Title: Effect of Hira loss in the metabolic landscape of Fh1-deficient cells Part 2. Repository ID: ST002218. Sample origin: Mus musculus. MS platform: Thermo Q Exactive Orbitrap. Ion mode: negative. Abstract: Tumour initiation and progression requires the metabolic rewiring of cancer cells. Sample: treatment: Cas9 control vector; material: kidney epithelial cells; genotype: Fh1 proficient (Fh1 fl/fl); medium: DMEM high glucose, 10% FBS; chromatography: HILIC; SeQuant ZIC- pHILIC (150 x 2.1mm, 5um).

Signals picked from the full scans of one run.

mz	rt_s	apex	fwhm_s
293.011	450	2.3e5	19
149.046	450	2.0e5	19
361.008	450	1.8e5	30
443.166	450	1.1e5	25
95.014	450	8.7e4	11
275.000	450	8.6e4	16
87.009	452	5.7e5	12
240.022	452	5.5e5	25
441.169	452	2.8e5	45
441.081	452	2.5e5	20
306.077	452	2.4e5	31
399.131	452	1.8e5	20
310.130	452	1.7e5	29
211.040	452	1.5e5	25
205.053	452	1.5e5	20
386.183	452	1.1e5	16
244.171	452	9.2e4	12
422.159	452	8.8e4	25
397.199	452	8.8e4	11
594.211	452	8.8e4	9
652.169	452	8.5e4	4
391.155	453	8.1e5	20
283.030	453	7.4e5	29
94.925	453	7.0e5	15
180.060	453	4.1e5	14
71.014	453	3.4e5	10
377.149	453	2.7e5	15
405.192	453	2.7e5	40
282.034	453	2.2e5	19
321.004	453	1.5e5	20
427.131	453	1.4e5	24
242.104	453	1.3e5	29
242.052	453	1.3e5	34
360.012	453	1.0e5	9
195.051	453	9.2e4	15
125.024	453	8.2e4	7
168.078	454	3.6e5	24
250.050	454	1.8e5	30
200.174	454	9.5e4	11
249.058	455	2.6e5	41
215.013	455	2.1e5	13
205.083	455	2.0e5	42
368.117	455	1.6e5	9
297.981	455	1.3e5	33
242.115	455	1.1e5	7
156.043	455	9.4e4	11
397.117	455	8.3e4	27
196.075	457	9.6e5	20
417.180	457	4.6e5	25
328.169	457	1.8e5	23
201.088	457	1.5e5	25
399.097	457	1.3e5	14
316.140	457	1.2e5	24
509.069	457	1.0e5	29
244.119	457	1.0e5	39
433.194	457	9.3e4	14
146.082	458	5.6e5	21
319.007	458	3.7e5	21
180.075	458	2.0e5	24
507.072	458	1.4e5	35
174.077	458	1.0e5	6
217.064	458	9.5e4	8
180.042	458	9.3e4	11
202.084	458	9.2e4	29
443.079	458	8.7e4	18
401.128	458	8.4e4	14
318.011	458	8.1e4	15
208.935	459	7.1e5	24
361.141	459	4.8e5	17
178.054	459	2.4e5	43
241.094	459	1.0e5	19
329.153	460	2.2e5	30
275.099	460	1.9e5	26
253.999	460	1.5e5	18
286.912	460	8.6e4	21
210.932	462	3.0e5	26
132.946	462	2.9e5	28
170.102	462	2.7e5	28
181.063	462	1.4e5	18
181.029	462	1.4e5	24
265.148	462	1.2e5	25
168.050	462	1.1e5	20
119.050	462	1.0e5	19
290.088	462	1.0e5	29
188.093	463	7.2e5	30
273.101	463	5.6e5	28
163.040	463	3.0e5	24
145.062	463	2.3e5	24
232.094	463	1.9e5	25
207.072	463	1.8e5	21
419.177	463	1.7e5	36
347.138	463	1.7e5	23
180.058	463	1.7e5	16
175.072	463	1.6e5	24
241.145	463	1.2e5	28
96.966	463	1.1e5	4
174.947	463	1.0e5	20
272.054	463	1.0e5	19
209.934	463	9.3e4	9
205.075	464	4.4e5	25
162.041	464	1.2e5	20
226.109	465	2.2e5	28
108.902	465	9.6e4	15
332.059	465	9.2e4	13
312.909	465	8.7e4	16
170.082	467	1.0e5	23
172.958	467	8.9e4	18
252.942	468	9.2e4	16
239.004	469	1.1e5	16
134.943	469	1.1e5	23
227.104	469	8.6e4	21
289.070	470	6.3e5	16
118.051	470	2.0e5	31
198.954	470	1.1e5	19
97.004	472	3.6e5	8
96.960	472	9.8e4	20
114.031	473	8.6e5	14
98.025	473	4.6e5	14
130.889	473	2.2e5	33
158.034	473	1.4e5	14
97.004	475	3.3e5	6
99.970	475	1.1e5	33
346.891	475	1.1e5	23
361.975	475	8.3e4	23
98.974	477	1.4e5	9
286.880	477	1.1e5	28
87.009	478	5.3e5	11
73.030	478	3.6e5	23
165.034	479	6.0e5	19
128.892	479	1.8e5	33
288.877	479	1.1e5	20
132.886	479	8.1e4	24
96.967	482	1.3e5	28
170.833	485	3.5e5	5
146.046	485	3.3e5	20
142.973	485	3.0e5	21
168.836	485	2.0e5	6
144.030	485	1.5e5	16
164.039	485	1.2e5	8
144.970	485	1.1e5	19
218.104	485	1.1e5	5
218.034	485	1.1e5	6
172.830	485	9.9e4	5
409.987	485	9.6e4	13
72.943	487	2.3e5	24
193.979	487	2.1e5	24
98.974	487	1.5e5	8
129.039	488	4.5e5	24
195.976	488	2.9e5	21
140.976	488	2.7e5	24
216.959	488	1.3e5	11
250.976	488	8.2e4	19
356.983	488	8.0e4	13
73.030	489	3.0e5	9
192.067	489	1.5e5	37
217.009	489	1.4e5	14
96.974	489	1.3e5	9
301.983	489	1.1e5	14
303.980	489	9.8e4	13
123.949	489	9.1e4	13
246.982	489	8.2e4	9
376.119	491	2.2e5	14
217.072	491	1.4e5	24
197.973	492	1.4e5	23
96.973	492	1.3e5	33
125.946	492	1.0e5	16
217.017	493	4.3e5	18
127.015	493	3.7e5	98
217.086	493	2.4e5	18
89.970	493	1.3e5	19
158.082	494	2.5e5	40
70.946	494	2.1e5	24
87.973	494	1.6e5	21
144.067	494	1.4e5	96
83.025	494	1.3e5	6
132.030	494	9.2e4	9
838.671	494	9.1e4	9
183.082	496	7.7e5	35
105.019	496	4.1e5	34
219.037	496	3.2e5	18
164.012	496	2.6e5	16
126.031	496	2.6e5	136
197.093	496	2.3e5	35
99.009	496	1.6e5	74
248.980	496	1.3e5	20
116.035	497	4.3e5	58
112.986	497	3.9e5	35
162.041	497	3.8e5	6
129.019	497	3.0e5	42
181.063	497	2.1e5	19
112.999	497	2.1e5	26
220.083	497	1.2e5	5
149.024	497	8.7e4	14
111.020	498	8.1e5	10
219.034	498	4.0e5	19
175.072	498	3.9e5	10
285.046	498	3.6e5	6
139.985	498	2.9e5	6
145.051	498	2.9e5	73
259.130	498	2.8e5	13
